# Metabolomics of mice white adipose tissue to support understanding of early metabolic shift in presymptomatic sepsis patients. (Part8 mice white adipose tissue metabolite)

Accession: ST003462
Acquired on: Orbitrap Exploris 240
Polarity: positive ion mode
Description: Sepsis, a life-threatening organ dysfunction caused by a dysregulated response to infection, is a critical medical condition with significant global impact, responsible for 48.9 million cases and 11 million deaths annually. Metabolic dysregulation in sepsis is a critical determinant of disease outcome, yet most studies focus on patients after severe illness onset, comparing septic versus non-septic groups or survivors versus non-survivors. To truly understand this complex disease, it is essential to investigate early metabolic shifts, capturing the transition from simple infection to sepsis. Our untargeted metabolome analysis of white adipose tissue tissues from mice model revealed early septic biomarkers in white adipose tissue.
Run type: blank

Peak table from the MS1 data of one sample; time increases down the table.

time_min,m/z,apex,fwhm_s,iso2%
10.84,67.054,6.3e4,7,-
10.84,397.272,6.0e4,6,-
10.84,328.012,5.6e4,5,-
10.85,368.425,3.3e5,60,-
10.85,319.284,8.7e4,20,-
10.85,97.101,7.5e4,14,-
10.85,103.075,6.9e4,11,-
10.86,469.393,1.5e5,6,-
10.86,358.308,1.1e5,9,-
10.86,507.369,1.1e5,4,-
10.86,327.078,8.9e4,20,-
10.86,495.224,8.2e4,13,-
10.86,98.079,7.5e4,5,-
10.86,75.811,7.3e4,76,-
10.86,469.296,6.9e4,3,-
10.86,213.160,6.7e4,11,-
10.86,192.008,6.0e4,6,-
10.86,237.148,5.7e4,6,-
10.86,253.946,5.6e4,5,-
10.86,158.118,5.2e4,9,-
10.87,503.887,3.2e5,20,-
10.87,485.356,1.6e5,5,-
10.87,84.044,8.0e4,4,-
10.87,287.149,7.2e4,9,-
10.88,565.855,8.7e4,16,-
10.88,491.309,8.6e4,31,-
10.88,135.081,6.1e4,5,-
10.88,549.507,6.1e4,12,-
10.88,549.416,5.8e4,3,-
10.89,424.364,3.6e5,7,-
10.89,336.326,3.4e5,12,-
10.89,661.312,2.8e5,78,-
10.89,463.342,1.6e5,5,-
10.89,580.417,8.3e4,11,-
10.89,499.815,7.5e4,4,-
10.89,172.170,7.1e4,21,-
10.90,504.389,2.3e5,18,-
10.90,73.969,7.2e4,12,-
10.90,257.248,6.0e4,5,-
10.91,558.403,1.0e5,13,-
10.91,291.232,9.2e4,5,-
10.91,385.137,8.0e4,6,-
10.91,109.065,7.7e4,85,-
10.91,143.107,6.6e4,13,-
10.91,514.789,5.5e4,7,-
10.93,441.330,1.8e5,4,-
10.94,628.464,1.6e5,13,-
10.94,587.868,7.9e4,13,-
10.94,521.828,7.2e4,20,-
10.94,127.075,6.8e4,5,-
10.94,206.988,5.5e4,11,-
10.95,820.599,1.2e5,5,-
10.95,420.319,1.0e5,228,-
10.95,158.962,6.6e4,5,-
10.95,601.374,6.4e4,4,-
10.95,517.779,6.2e4,4,-
10.95,199.133,5.7e4,5,-
10.96,620.404,2.9e5,5,-
10.96,115.039,1.3e5,16,-
10.96,469.295,9.4e4,28,-
10.96,85.101,8.6e4,25,-
10.96,402.358,6.5e4,19,-
10.96,632.277,6.2e4,13,-
10.96,84.044,6.0e4,7,-
10.96,628.382,5.7e4,9,-
10.97,776.573,1.9e5,5,-
10.97,421.340,8.6e4,3,-
10.97,397.304,7.5e4,5,-
10.97,135.102,6.0e4,8,-
10.98,694.496,1.4e5,86,-
10.98,468.290,1.3e5,4,-
10.98,614.484,1.2e5,19,-
10.99,584.438,2.1e5,10,-
10.99,272.258,8.8e4,29,-
10.99,257.248,5.9e4,3,-
11.00,197.154,7.3e4,17,-
11.00,187.133,6.0e4,10,-
11.01,732.547,2.9e5,5,-
11.01,699.267,2.8e5,106,-
11.01,540.411,1.9e5,8,-
11.01,514.377,1.2e5,16,-
11.01,492.364,1.0e5,20,-
11.01,521.829,8.0e4,6,-
11.01,70.073,7.2e4,21,-
11.01,207.159,6.8e4,5,-
11.03,237.221,1.8e5,5,-
11.03,701.410,9.6e4,186,-
11.04,688.521,4.1e5,5,-
11.04,255.232,3.7e5,7,-
11.04,584.473,2.3e5,5,-
11.04,664.427,1.5e5,5,-
11.04,242.248,1.2e5,3,-
11.04,231.232,7.7e4,3,-
11.04,491.309,7.2e4,4,-
11.04,237.185,7.2e4,10,-
11.04,177.956,6.7e4,5,-
11.05,485.306,4.1e5,6,-
11.05,365.303,9.2e4,36,-
11.05,248.258,7.2e4,3,-
11.05,470.852,6.1e4,5,-
